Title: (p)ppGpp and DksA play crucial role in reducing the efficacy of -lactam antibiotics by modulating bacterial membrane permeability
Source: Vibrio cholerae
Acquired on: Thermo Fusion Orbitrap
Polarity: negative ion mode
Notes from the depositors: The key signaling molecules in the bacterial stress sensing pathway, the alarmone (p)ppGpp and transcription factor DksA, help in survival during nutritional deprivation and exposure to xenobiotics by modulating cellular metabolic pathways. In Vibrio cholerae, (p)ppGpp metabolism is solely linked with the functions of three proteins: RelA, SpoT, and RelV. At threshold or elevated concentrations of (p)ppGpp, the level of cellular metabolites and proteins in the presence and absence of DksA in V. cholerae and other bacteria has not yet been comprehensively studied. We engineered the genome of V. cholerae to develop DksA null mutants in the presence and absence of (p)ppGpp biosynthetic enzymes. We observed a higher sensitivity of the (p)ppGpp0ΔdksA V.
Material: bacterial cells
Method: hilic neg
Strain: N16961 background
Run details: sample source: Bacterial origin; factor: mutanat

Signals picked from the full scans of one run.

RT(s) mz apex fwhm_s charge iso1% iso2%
425 628.769 1.7e4 7 - - -
425 254.891 1.6e4 11 - - -
425 352.868 1.2e4 11 - - -
425 592.812 1.1e4 9 - - -
425 450.845 8.9e3 9 - - -
425 298.881 8.1e3 12 - - -
425 336.854 6.8e3 11 - - -
425 620.755 6.2e3 9 - - -
425 576.798 6.1e3 9 - - -
425 728.745 5.7e3 9 - - -
425 452.797 5.0e3 7 - - -
427 286.890 2.7e4 12 - - -
427 590.814 2.2e4 9 - - -
427 546.824 1.8e4 11 - - -
427 118.931 1.8e4 12 - - -
427 566.787 1.4e4 16 - - -
427 396.858 1.1e4 11 - - -
427 624.811 8.9e3 18 - - -
427 548.817 7.9e3 32 - - -
427 434.831 7.4e3 9 - - -
427 494.835 7.3e3 9 - - -
427 430.855 7.0e3 46 - - -
427 160.968 6.8e3 11 - - -
427 646.796 6.7e3 28 - - -
427 380.844 5.2e3 7 - - -
427 528.832 5.2e3 14 - - -
429 550.879 4.9e4 7 - - -
429 280.888 4.7e4 11 - - -
429 534.884 4.6e4 7 - - -
429 328.901 4.6e4 7 - - -
429 574.819 4.5e4 9 - - -
429 648.855 4.4e4 7 - - -
429 672.796 4.3e4 7 - - -
429 452.902 4.1e4 7 - - -
429 438.904 4.1e4 7 - - -
429 396.894 4.0e4 7 - - -
429 476.842 3.8e4 9 - - -
429 242.951 3.1e4 7 - - -
429 324.914 3.1e4 7 - - -
429 298.917 3.1e4 7 - - -
429 384.867 3.0e4 11 - - -
429 494.871 2.8e4 7 - - -
429 786.787 2.8e4 7 - - -
429 139.975 2.7e4 9 - - -
429 356.941 2.5e4 7 - - -
429 688.791 2.4e4 9 - - -
429 354.925 2.3e4 7 - - -
429 426.878 2.1e4 7 - - -
429 576.817 2.1e4 9 - - -
429 606.864 2.1e4 7 - - -
429 330.898 2.0e4 9 - - -
429 674.794 2.0e4 7 - - -
429 786.768 2.0e4 7 - - -
429 386.865 1.9e4 11 - - -
429 552.877 1.9e4 7 - - -
429 482.844 1.9e4 11 - - -
429 770.773 1.7e4 7 - - -
429 644.801 1.7e4 9 - - -
429 380.863 1.7e4 9 - - -
429 412.908 1.6e4 7 - - -
429 484.842 1.6e4 11 - - -
429 428.875 1.5e4 7 - - -
429 454.918 1.5e4 7 - - -
429 230.923 1.4e4 9 - - -
429 212.957 1.4e4 9 - - -
429 288.888 1.3e4 11 - - -
429 510.885 1.3e4 7 - - -
429 478.840 1.3e4 7 - - -
429 143.970 1.2e4 9 - - -
429 726.746 1.2e4 9 - - -
429 314.931 1.2e4 7 - - -
429 662.767 1.2e4 14 - - -
429 226.937 1.2e4 7 - - -
429 454.900 1.1e4 7 - - -
429 690.808 1.0e4 7 - - -
429 282.886 9.8e3 9 - - -
429 664.765 9.7e3 11 - - -
429 658.779 9.7e3 9 - - -
429 282.903 9.6e3 7 - - -
429 772.772 9.6e3 7 - - -
429 396.876 8.1e3 7 - - -
429 478.857 8.0e3 7 - - -
429 97.977 8.0e3 7 - - -
429 580.821 7.5e3 7 - - -
429 744.776 7.1e3 7 - - -
429 494.853 6.8e3 7 - - -
429 760.744 6.7e3 11 - - -
429 772.752 6.5e3 7 - - -
429 136.941 5.6e3 27 - - -
430 156.468 3.8e4 5 - - -
430 690.789 1.2e4 9 - - -
430 256.947 1.1e4 7 - - -
430 264.961 9.3e3 12 - - -
430 370.851 8.5e3 11 - - -
430 120.928 6.4e3 34 - - -
430 167.071 5.3e3 21 - - -
430 298.899 5.3e3 7 - - -
430 314.980 4.8e3 9 - - -
432 670.838 2.5e4 5 - - -
432 532.925 1.8e4 5 - - -
432 394.936 1.8e4 5 - - -
432 224.166 1.7e4 37 - - -
434 224.978 3.9e4 5 - - -
434 140.994 3.2e4 21 - - -
434 240.992 2.2e4 7 - - -
436 494.949 1.6e4 19 - - -
437 119.017 5.0e4 9 - - -
437 142.996 4.4e4 37 - - -
437 320.971 4.0e4 21 - - -
437 260.976 2.2e4 19 - - -
439 178.973 3.8e4 30 - - -
439 504.971 3.5e4 14 - - -
439 598.955 3.2e4 9 - - -
439 565.969 3.2e4 14 - - -
439 579.967 3.0e4 14 - - -
439 84.991 2.9e4 23 - - -
439 314.969 2.9e4 19 - - -
439 348.966 2.9e4 16 - - -
439 102.957 2.6e4 21 - - -
439 748.945 2.4e4 14 - - -
439 802.954 2.4e4 16 - - -
439 266.963 2.2e4 18 - - -
439 516.952 2.0e4 9 - - -
439 238.968 1.9e4 7 - - -
441 620.968 5.0e4 14 - - -
441 702.970 5.0e4 14 2 55 -
441 194.989 4.5e4 16 - - -
441 140.920 4.3e4 12 - - -
441 796.957 3.1e4 11 - - -
441 553.012 3.1e4 12 - - -
441 512.987 2.9e4 14 - - -
441 600.971 2.4e4 16 - - -
441 546.962 2.2e4 12 - - -
441 938.948 2.2e4 9 - - -
441 609.490 2.0e4 9 - - -
441 907.979 1.9e4 9 - - -
441 546.475 1.8e4 12 2 85 -
441 528.967 1.6e4 12 - - -
441 430.969 1.6e4 11 - - -
441 126.983 1.4e4 18 - - -
443 198.976 4.7e4 18 - - -
443 838.044 4.5e4 7 2 56 -
443 714.954 4.3e4 12 - - -
443 567.986 4.0e4 11 - - -
443 282.958 4.0e4 18 - - -
443 784.974 3.9e4 11 - - -
443 305.087 3.4e4 12 - - -
443 830.949 3.3e4 11 - - -
443 303.611 3.2e4 11 - - -
443 732.494 3.2e4 9 - - -
443 884.957 3.2e4 16 - - -
443 915.490 3.1e4 9 - - -
443 364.961 3.1e4 16 - - -
443 628.478 3.1e4 9 2 64 -
443 306.445 3.1e4 11 - - -
443 304.956 3.0e4 14 - - -
443 885.966 3.0e4 12 2 64 -
443 878.960 2.6e4 11 - - -
443 831.035 2.6e4 7 - - -
443 954.040 2.6e4 7 - - -
443 141.040 2.5e4 14 - - -
443 385.009 2.4e4 11 - - -
443 610.988 2.4e4 9 - - -
443 402.974 2.3e4 19 - - -
443 223.908 2.2e4 7 - - -
443 389.060 2.1e4 9 - - -
443 994.955 2.1e4 12 - - -
443 222.137 2.1e4 9 - - -
443 639.957 2.0e4 12 - - -
443 799.969 1.9e4 11 - - -
443 920.549 1.8e4 9 - - -
443 171.027 1.7e4 18 - - -
443 127.018 1.7e4 14 - - -
443 141.101 1.7e4 14 - - -
443 904.986 1.6e4 9 - - -
443 200.973 1.6e4 18 - - -
443 141.046 1.6e4 9 - - -
443 398.988 1.5e4 14 - - -
443 248.987 1.5e4 16 - - -
443 446.964 1.4e4 14 - - -
443 617.223 1.4e4 16 - - -
443 350.963 1.4e4 14 - - -
443 140.932 1.1e4 16 - - -
444 920.048 5.0e4 7 - - -
444 743.973 4.8e4 12 - - -
444 947.032 4.7e4 9 - - -
444 955.988 4.6e4 7 - - -
444 891.025 4.5e4 7 - - -
444 687.007 4.3e4 12 - - -
444 802.015 4.2e4 9 - - -
444 606.971 4.1e4 16 - - -
444 884.017 4.1e4 7 - - -
444 937.000 4.1e4 7 - - -
444 825.977 4.0e4 9 - - -
444 821.505 3.9e4 7 - - -
444 673.028 3.9e4 11 - - -
444 813.996 3.6e4 9 - - -
444 792.484 3.5e4 9 - - -
444 843.017 3.4e4 7 - - -
444 912.952 3.3e4 12 - - -
